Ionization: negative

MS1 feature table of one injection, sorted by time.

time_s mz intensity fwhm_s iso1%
641 174.864 1.6e1 13 -
641 190.887 9.8e0 6 -
643 145.902 9.1e0 5 -
643 475.807 5.1e0 10 -
644 148.907 1.4e1 14 -
644 118.933 1.0e1 9 -
645 112.987 1.6e1 22 -
645 148.899 8.1e0 6 -
645 299.804 3.0e0 12 -
646 144.927 1.8e1 11 -
646 114.937 7.8e0 14 -
647 184.891 1.1e1 9 -
650 158.895 2.2e1 21 -
650 117.929 1.7e1 16 -
650 142.895 1.1e1 17 -
651 265.151 1.0e1 11 -
652 161.896 2.3e1 30 -
652 176.857 1.2e1 8 -
652 102.934 9.1e0 8 -
655 146.902 2.1e1 7 -
657 143.900 1.6e1 14 -
657 144.923 1.6e1 30 -
657 187.888 6.1e0 5 -
657 256.814 5.1e0 9 -
658 457.806 7.1e0 3 -
659 102.938 1.4e1 9 -
659 125.928 7.1e0 12 -
661 112.987 1.6e1 7 -
661 295.807 6.1e0 9 -
662 142.901 1.0e1 19 -
664 190.887 1.1e1 7 -
664 259.813 8.7e0 11 -
666 146.940 8.9e0 19 -
666 134.895 8.1e0 7 -
667 140.900 1.3e1 39 -
668 114.938 8.7e0 9 -
668 183.020 4.1e0 9 -
669 117.927 1.7e1 13 -
669 261.828 6.1e0 10 -
669 190.931 3.0e0 10 -
671 265.155 1.2e1 7 -
673 174.865 1.5e1 13 -
673 114.933 8.1e0 7 -
673 243.189 5.7e0 11 -
674 158.896 2.0e1 13 -
674 277.147 1.8e1 10 -
674 143.899 1.6e1 11 -
676 176.860 9.1e0 14 -
677 457.784 4.7e0 7 -
678 265.150 1.6e1 7 -
680 340.858 1.3e1 7 -
681 161.893 1.9e1 5 -
681 144.896 1.9e1 27 -
681 449.274 6.1e0 6 -
682 102.948 7.1e0 6 -
683 190.887 9.1e0 8 -
683 306.778 4.9e0 11 -
683 308.785 4.1e0 6 -
684 256.819 4.7e0 6 -
685 158.893 2.2e1 4 -
685 144.925 1.5e1 17 -
688 262.826 7.1e0 10 -
689 158.895 1.7e1 12 -
689 112.985 1.3e1 8 -
689 145.896 1.2e1 8 -
689 175.871 4.1e0 10 -
690 161.897 2.2e1 31 -
690 117.927 1.7e1 14 -
691 142.895 8.2e0 33 -
691 103.922 5.1e0 8 -
692 137.011 1.9e1 78 -
692 192.891 6.6e0 14 -
693 102.939 1.4e1 11 -
694 114.935 5.1e0 10 -
696 429.810 1.1e1 4 -
697 112.988 1.5e1 24 -
700 306.793 4.1e0 19 -
701 158.892 1.4e1 10 -
701 146.930 1.2e1 10 -
702 137.007 1.3e1 11 -
702 340.862 9.1e0 8 -
703 145.902 1.3e1 6 -
703 475.789 5.1e0 7 -
703 593.149 3.0e0 6 -
704 102.951 1.6e1 7 -
705 143.899 1.6e1 11 -
705 297.157 9.1e0 8 -
705 186.890 4.1e0 8 -
708 145.905 8.3e0 9 -
708 266.153 8.1e0 7 -
709 311.171 4.1e0 7 -
710 146.899 2.0e1 15 -
711 142.899 1.2e1 22 -
711 118.928 6.8e0 9 -
711 270.858 6.1e0 7 -
714 485.288 1.9e1 10 -
714 127.930 7.6e0 14 -
714 148.900 7.1e0 11 -
714 184.889 6.1e0 10 -
714 154.947 5.1e0 8 -
714 114.941 4.1e0 7 -
715 156.896 2.4e1 12 -
717 161.894 1.9e1 16 -
718 164.894 1.7e1 5 -
718 188.888 5.1e0 14 -
718 322.745 4.1e0 7 -
719 342.864 1.0e1 10 -
720 158.894 1.8e1 16 -
720 129.935 6.1e0 21 -
720 101.931 5.1e0 6 -
720 192.889 4.1e0 11 -
721 112.985 1.4e1 16 -
722 146.902 1.9e1 8 -
723 137.012 1.7e1 7 -
724 760.554 3.0e0 6 -
725 140.900 1.3e1 7 -
726 102.931 7.3e0 8 -
727 114.935 8.1e0 16 -
731 164.898 1.9e1 10 -
731 113.927 5.1e0 11 -
732 174.861 1.2e1 8 -
732 429.799 7.1e0 8 -
732 475.811 4.1e0 9 -
732 339.210 4.1e0 6 -
733 485.294 1.6e1 8 -
733 148.902 1.1e1 9 -
738 174.866 1.3e1 12 -
738 189.851 7.1e0 7 -
738 199.855 6.6e0 5 -
738 134.898 4.1e0 9 -
739 593.164 8.1e0 9 -
740 137.012 1.7e1 40 -
740 490.782 8.7e0 10 -
742 159.893 2.5e1 12 -
742 158.894 1.9e1 24 -
742 161.895 1.7e1 5 -
743 340.857 1.7e1 9 -
743 143.903 1.2e1 15 -
743 136.893 6.1e0 6 -
743 101.935 6.1e0 7 -
744 154.947 6.1e0 26 -
744 142.939 3.0e0 8 -
745 140.903 1.1e1 7 -
745 240.877 6.1e0 10 -
746 160.898 2.3e1 10 -
746 137.009 1.5e1 13 -
746 187.892 8.1e0 9 -
747 159.896 2.2e1 23 -
747 114.936 1.1e1 9 -
747 129.933 5.1e0 5 -
747 269.214 5.0e0 7 -
751 102.936 1.5e1 17 -
752 174.862 1.2e1 5 -
753 316.867 7.1e0 14 -
753 187.945 4.1e0 7 -
754 311.165 8.6e0 10 -
755 487.298 1.1e1 5 -
756 161.894 1.7e1 14 -
757 140.908 5.1e0 6 -
758 160.893 2.2e1 26 -
759 112.988 1.3e1 4 -
760 189.853 5.7e0 12 -
760 925.231 5.1e0 9 -
761 164.896 1.9e1 17 -
762 158.900 1.1e1 11 -
762 344.876 1.0e1 8 -
762 345.861 4.1e0 11 -
762 297.255 4.1e0 8 -
763 173.931 7.1e0 9 -
765 146.927 1.4e1 12 -
765 174.871 1.0e1 13 -
765 125.931 9.1e0 15 -
765 194.917 6.1e0 10 -
767 156.896 1.7e1 34 -
767 638.706 5.1e0 7 -
769 178.884 5.1e0 5 -
769 1059.339 3.0e0 7 -
770 176.861 6.1e0 13 -
772 340.867 1.3e1 19 -
772 134.895 6.1e0 9 -
773 117.928 2.1e1 52 -
773 144.896 9.1e0 12 -
773 321.871 5.1e0 8 -
774 342.856 1.4e1 4 -
774 140.901 9.1e0 17 -
774 145.902 7.1e0 8 -
776 172.958 5.1e0 8 -
777 311.170 1.9e1 14 -
778 342.852 7.1e0 11 -
780 427.803 4.1e0 16 -
781 159.894 2.0e1 6 -
781 143.897 1.0e1 12 -
783 161.898 1.7e1 22 -
785 636.706 5.1e0 8 -
786 125.928 7.1e0 16 -
788 160.896 2.0e1 15 -
788 174.864 1.2e1 8 -
789 117.924 1.9e1 8 -
789 269.212 6.1e0 8 -
790 316.868 8.1e0 14 -
